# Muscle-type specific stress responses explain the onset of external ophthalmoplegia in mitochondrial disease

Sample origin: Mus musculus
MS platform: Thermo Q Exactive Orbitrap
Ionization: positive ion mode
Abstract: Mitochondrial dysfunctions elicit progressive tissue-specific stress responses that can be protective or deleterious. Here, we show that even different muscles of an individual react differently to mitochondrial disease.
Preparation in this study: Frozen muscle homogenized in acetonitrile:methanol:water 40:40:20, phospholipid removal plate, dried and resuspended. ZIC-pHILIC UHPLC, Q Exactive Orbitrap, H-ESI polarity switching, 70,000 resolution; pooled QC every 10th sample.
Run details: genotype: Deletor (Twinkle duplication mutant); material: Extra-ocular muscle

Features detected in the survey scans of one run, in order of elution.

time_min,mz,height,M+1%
9.39,399.162,3.0e5,-
9.39,306.081,2.8e5,-
9.39,222.149,2.1e5,-
9.39,206.154,1.4e5,-
9.39,192.160,9.5e4,-
9.41,322.055,6.1e5,-
9.41,285.083,2.4e5,-
9.41,201.112,1.9e5,-
9.43,146.081,1.9e6,-
9.43,328.106,4.3e5,-
9.43,153.041,2.9e5,-
9.43,219.123,1.8e5,-
9.43,119.049,1.5e5,-
9.43,150.078,1.4e5,-
9.45,202.082,3.4e5,-
9.45,247.129,2.7e5,-
9.45,182.071,1.7e5,-
9.45,209.154,1.7e5,-
9.45,254.139,9.4e4,-
9.47,282.120,1.3e6,11
9.47,183.044,7.2e5,-
9.47,210.076,7.2e5,-
9.47,190.144,6.9e5,14
9.47,186.185,5.8e5,-
9.47,212.105,1.8e5,-
9.47,219.134,1.8e5,-
9.47,130.050,1.6e5,-
9.47,245.186,1.6e5,-
9.47,306.264,1.1e5,-
9.47,144.138,1.0e5,-
9.49,144.066,3.7e5,-
9.49,255.101,2.7e5,-
9.49,182.089,2.4e5,-
9.49,147.085,1.8e5,-
9.49,153.060,1.7e5,-
9.49,137.060,9.9e4,-
9.51,147.044,8.0e5,-
9.51,119.049,3.3e5,-
9.51,73.065,2.3e5,-
9.51,369.213,2.2e5,-
9.51,354.139,1.3e5,-
9.53,161.092,2.0e6,-
9.53,230.152,2.9e5,-
9.53,223.108,2.0e5,-
9.54,149.027,5.7e5,-
9.56,162.089,1.5e6,-
9.56,240.108,1.3e6,-
9.56,123.044,5.4e5,-
9.56,60.058,2.6e5,-
9.58,162.166,1.8e6,-
9.58,74.060,2.8e5,-
9.60,162.155,5.6e5,-
9.62,199.037,1.2e6,-
9.64,162.331,1.1e6,-
9.66,161.893,1.3e6,-
9.66,100.112,3.7e5,-
9.66,57.034,3.2e5,-
9.68,171.149,5.9e5,-
9.68,60.080,4.1e5,-
9.70,60.081,1.7e6,-
9.70,85.028,7.1e5,-
9.70,163.133,6.8e5,-
9.70,58.064,5.1e5,-
9.70,75.100,4.9e5,-
9.70,103.039,4.9e5,-
9.72,177.043,1.6e6,-
9.72,161.130,7.6e5,-
9.74,380.166,1.1e6,-
9.74,161.140,3.8e5,-
9.76,713.066,1.4e6,-
9.76,181.038,4.8e5,-
9.78,179.041,1.4e6,-
9.80,715.063,1.2e6,-
9.80,717.059,8.8e5,-
9.80,709.070,5.6e5,-
9.80,285.047,5.1e5,-
9.80,238.092,4.5e5,-
9.80,287.044,2.4e5,-
9.82,711.068,1.3e6,-
9.82,338.050,5.3e5,-
9.82,204.123,5.2e5,-
9.82,180.086,3.3e5,-
9.82,71.037,2.7e5,-
9.83,162.144,1.5e5,-
9.83,56.013,1.5e5,-
9.85,144.102,7.2e5,-
9.85,256.202,1.7e5,-
9.85,60.058,1.6e5,-
9.87,201.016,1.8e6,-
9.87,137.046,1.4e6,-
9.87,198.011,2.8e5,-
9.87,596.076,1.3e5,-
9.87,148.060,1.3e5,-
9.87,67.029,1.2e5,-
9.87,388.342,1.0e5,-
9.87,95.024,9.3e4,-
9.89,150.113,5.2e5,-
9.89,228.196,3.3e5,-
9.89,332.075,3.0e5,-
9.89,322.107,2.7e5,-
9.89,208.133,1.7e5,-
9.89,147.022,1.5e5,-
9.89,282.147,1.2e5,-
9.89,428.037,1.1e5,-
9.91,239.139,1.7e6,14
9.91,113.107,1.4e6,-
9.91,81.045,9.4e5,-
9.91,100.076,8.5e5,-
9.91,72.081,7.8e5,-
9.91,97.040,6.9e5,-
9.91,136.022,6.9e5,-
9.91,348.070,6.9e5,-
9.91,141.582,6.4e5,-
9.91,136.062,6.4e5,-
9.91,195.123,6.0e5,-
9.91,133.061,5.6e5,-
9.91,106.086,5.3e5,-
9.91,162.170,4.9e5,-
9.91,138.066,4.7e5,-
9.91,151.096,4.0e5,-
9.91,264.108,3.8e5,-
9.91,222.112,3.8e5,-
9.91,329.005,3.6e5,-
9.91,137.081,3.5e5,-
9.91,130.086,3.5e5,-
9.91,213.094,2.9e5,-
9.91,89.071,2.8e5,-
9.91,218.042,2.7e5,-
9.91,198.185,2.6e5,-
9.91,418.157,2.5e5,-
9.91,174.149,2.4e5,-
9.91,168.123,2.3e5,-
9.91,143.995,2.3e5,-
9.91,76.039,2.2e5,-
9.91,209.154,2.1e5,-
9.91,73.065,2.1e5,-
9.91,56.050,1.9e5,-
9.91,63.787,1.9e5,-
9.91,299.258,1.8e5,-
9.91,135.102,1.8e5,-
9.91,283.122,1.7e5,-
9.91,119.083,1.7e5,-
9.91,128.071,1.7e5,-
9.91,129.066,1.6e5,-
9.91,167.107,1.6e5,-
9.91,158.081,1.6e5,-
9.91,156.138,1.5e5,-
9.91,276.155,1.5e5,-
9.91,159.113,1.5e5,-
9.91,338.342,1.4e5,-
9.91,143.107,1.3e5,-
9.91,246.097,1.2e5,-
9.91,419.315,1.2e5,-
9.91,99.092,1.2e5,-
9.91,228.232,1.0e5,-
9.91,192.123,1.0e5,-
9.91,63.786,1.0e5,-
9.91,286.140,9.4e4,-
9.93,666.131,6.8e5,27
9.93,117.102,1.6e5,-
9.93,534.204,1.5e5,-
9.93,138.049,1.2e5,-
9.95,596.216,2.4e5,-
9.95,261.119,1.1e5,-
9.97,359.088,1.4e5,-
9.97,413.176,1.2e5,-
9.97,59.062,1.1e5,-
9.97,358.170,1.0e5,-
9.97,342.202,9.1e4,-
9.99,349.118,1.2e6,16
9.99,544.084,6.8e5,19
9.99,382.107,5.0e5,-
9.99,315.158,4.8e5,16
9.99,270.112,3.8e5,-
9.99,156.102,2.8e5,-
9.99,378.135,2.1e5,-
9.99,476.198,1.9e5,-
9.99,282.156,1.6e5,-
9.99,469.097,1.3e5,-
9.99,60.058,1.2e5,-
9.99,176.139,1.1e5,-
9.99,189.030,9.3e4,-
10.01,229.118,5.0e5,-
10.01,150.113,3.9e5,-
10.01,212.087,2.7e5,-
10.01,118.083,2.3e5,-
10.01,205.004,2.0e5,-
10.01,246.109,1.7e5,-
10.01,284.197,1.7e5,-
10.01,300.165,1.2e5,-
10.01,551.170,9.4e4,-
10.01,256.082,9.2e4,-
10.01,207.098,8.9e4,-
10.03,274.092,9.6e5,-
10.03,292.103,5.4e5,14
10.03,131.082,3.9e5,-
10.03,203.139,3.5e5,-
10.03,272.134,2.0e5,-
10.03,332.095,1.5e5,-
10.03,255.107,9.7e4,-
10.05,310.113,1.3e6,16
10.05,290.135,5.2e5,-
10.05,168.077,4.5e5,-
10.05,163.083,4.1e5,-
10.05,178.107,4.1e5,-
10.05,257.153,3.2e5,-
10.05,293.063,1.6e5,-
10.05,87.044,1.6e5,-
10.05,191.111,1.3e5,-
10.05,277.089,1.2e5,-
10.07,351.158,6.2e5,16
10.07,407.171,4.2e5,-
10.07,250.051,3.7e5,-
10.07,132.066,2.4e5,-
10.07,407.206,2.4e5,-
10.07,550.235,2.3e5,-
10.07,234.077,2.2e5,-
10.07,60.045,2.0e5,-
10.07,103.050,1.9e5,-
10.07,205.107,1.8e5,-
10.07,159.051,1.7e5,-
10.07,59.062,1.5e5,-
10.07,151.054,1.2e5,-
10.07,216.123,1.0e5,-
10.07,513.129,9.6e4,-
10.07,185.065,9.4e4,-
10.09,91.095,1.8e5,-
10.09,109.076,1.0e5,-
10.09,219.098,8.9e4,-
10.11,139.018,6.7e5,-
10.11,176.092,2.9e5,-
10.11,320.091,2.4e5,-
10.11,197.103,2.1e5,-
10.11,205.068,2.1e5,-
10.11,187.097,1.9e5,-
10.11,169.086,1.3e5,-
10.13,453.221,3.2e5,-
10.13,96.068,2.9e5,-
10.13,153.066,2.6e5,-
10.13,283.058,1.3e5,-
10.13,182.024,9.6e4,-
10.13,230.043,9.3e4,-
10.15,263.111,5.4e5,23
10.15,256.093,4.4e5,16
10.15,132.066,2.9e5,-
10.15,241.109,2.3e5,-
10.15,109.076,1.9e5,-
10.15,95.060,1.9e5,-
10.15,541.191,1.7e5,-
10.15,133.032,1.0e5,-
10.15,150.059,9.4e4,-
10.17,224.103,3.8e5,-
10.17,301.068,3.8e5,-
10.17,128.057,1.6e5,-
10.17,180.159,1.1e5,-
10.17,453.138,1.1e5,-
10.17,167.154,9.6e4,-
10.18,452.217,1.8e6,-
10.18,481.252,1.4e6,27
10.18,119.090,1.1e6,-
10.18,279.086,3.7e5,-
10.18,60.281,2.1e5,-
10.18,171.065,1.6e5,-
10.18,126.103,1.1e5,-
10.20,176.128,1.0e6,10
10.20,168.113,5.3e5,-
10.20,124.087,2.9e5,-
10.20,97.991,2.8e5,-
10.20,95.060,2.6e5,-
10.20,204.098,2.1e5,-
10.20,180.113,2.0e5,-
10.20,194.092,1.7e5,-
10.20,331.002,1.7e5,-
10.20,190.119,1.1e5,-
10.20,156.077,1.1e5,-
10.22,82.053,1.4e6,-
10.22,197.140,1.3e6,10
10.22,134.081,1.3e6,-
10.22,241.142,1.2e6,-
10.22,88.076,1.2e6,-
10.22,241.140,1.1e6,-
10.22,166.086,5.0e5,-
10.22,123.040,5.0e5,-
10.22,121.570,4.9e5,-
10.22,118.091,2.3e5,-
10.22,206.103,2.3e5,-
10.22,241.031,2.3e5,-
10.22,194.104,2.0e5,-
10.22,115.123,2.0e5,-
10.22,196.170,1.4e5,-
10.22,198.097,1.4e5,-
10.22,168.069,1.4e5,-
10.22,180.044,1.0e5,-
10.22,260.161,9.9e4,-
10.22,309.227,9.9e4,-
10.24,171.076,1.9e5,-
10.24,189.076,1.3e5,-
10.24,257.065,9.3e4,-
10.24,144.138,9.0e4,-
10.26,56.050,4.8e5,-
10.26,193.120,4.5e5,-
10.26,254.139,1.2e5,-
10.26,163.071,9.2e4,-
10.26,245.149,9.0e4,-
10.28,120.062,4.8e5,-
10.28,159.076,4.0e5,-
10.28,187.108,3.1e5,-
10.28,366.144,2.4e5,-
10.28,84.044,2.2e5,-
10.28,120.102,1.8e5,-
10.28,118.082,1.7e5,-
10.28,231.098,1.6e5,-
10.28,120.030,1.3e5,-
10.28,230.079,1.2e5,-
10.30,205.118,7.2e5,-
10.30,122.070,5.1e5,-
10.30,331.153,3.6e5,-
10.30,234.097,3.2e5,-
10.30,252.108,3.0e5,-
10.30,161.092,2.7e5,-
10.30,164.067,2.7e5,-
10.30,487.279,2.3e5,-
10.30,219.109,2.2e5,-
10.30,388.230,1.5e5,-
10.30,241.091,1.4e5,-
10.30,246.181,1.1e5,-
10.30,277.189,8.7e4,-
10.32,191.103,1.6e6,9
10.32,291.119,9.4e5,16
10.32,56.050,5.4e5,-
10.32,112.087,4.1e5,-
10.32,121.063,2.7e5,-
10.32,239.123,1.8e5,-
10.32,296.135,1.8e5,-
10.32,223.092,1.7e5,-
10.32,260.172,1.3e5,-
10.32,313.143,1.2e5,-
10.32,358.197,1.0e5,-
10.32,149.100,9.6e4,-
10.32,188.092,9.6e4,-
10.34,314.146,1.4e6,-
10.34,175.071,6.1e5,-
10.34,401.215,3.3e5,21
10.34,108.011,3.1e5,-
10.34,174.076,2.1e5,-
10.34,178.123,1.7e5,-
10.36,273.108,7.1e5,-
10.36,120.061,4.3e5,-
10.36,233.113,3.1e5,-
10.36,278.125,1.6e5,-
10.36,345.188,9.4e4,-
10.38,144.982,5.9e5,-
10.38,146.081,4.0e5,-
10.38,275.037,2.0e5,-
10.38,118.082,1.8e5,-
10.38,215.094,1.7e5,-
10.38,225.087,1.2e5,-
10.40,170.058,6.3e5,-
10.40,230.044,3.1e5,-
10.40,173.092,2.5e5,-
10.40,315.149,2.5e5,-
10.40,138.600,2.0e5,-
10.40,330.010,1.9e5,-
10.40,332.147,1.8e5,-
10.40,197.154,1.1e5,-
10.40,214.119,9.7e4,-
10.42,559.158,1.6e6,-
10.42,128.026,1.5e6,-
10.42,495.109,1.2e6,15
10.42,246.022,3.7e5,-
10.42,370.095,3.2e5,-
10.42,189.018,1.2e5,-
10.42,337.109,9.1e4,-
10.44,206.048,5.0e5,-
10.44,620.124,3.8e5,-
10.46,362.084,3.8e5,-
10.46,163.978,3.2e5,-
10.48,251.050,4.7e5,-
10.48,148.004,4.4e5,-
10.48,560.161,4.3e5,-
10.48,129.066,2.8e5,-
10.48,73.016,1.4e5,-
10.50,598.099,9.6e5,-
10.50,57.564,1.9e5,-
10.52,473.085,8.8e5,-
10.52,723.113,6.9e5,-
10.52,55.673,6.6e5,-
10.52,605.173,5.9e5,-
10.52,59.073,4.2e5,-
10.52,126.013,3.6e5,-
10.52,217.107,3.4e5,-
10.52,59.072,3.1e5,-
10.52,146.980,3.1e5,-
10.52,60.081,2.2e5,-
10.53,258.088,9.6e5,-
10.53,258.219,9.0e5,34
10.53,129.021,7.9e5,-
10.53,312.053,7.5e5,-
10.53,98.984,6.6e5,-
10.53,71.073,5.6e5,-
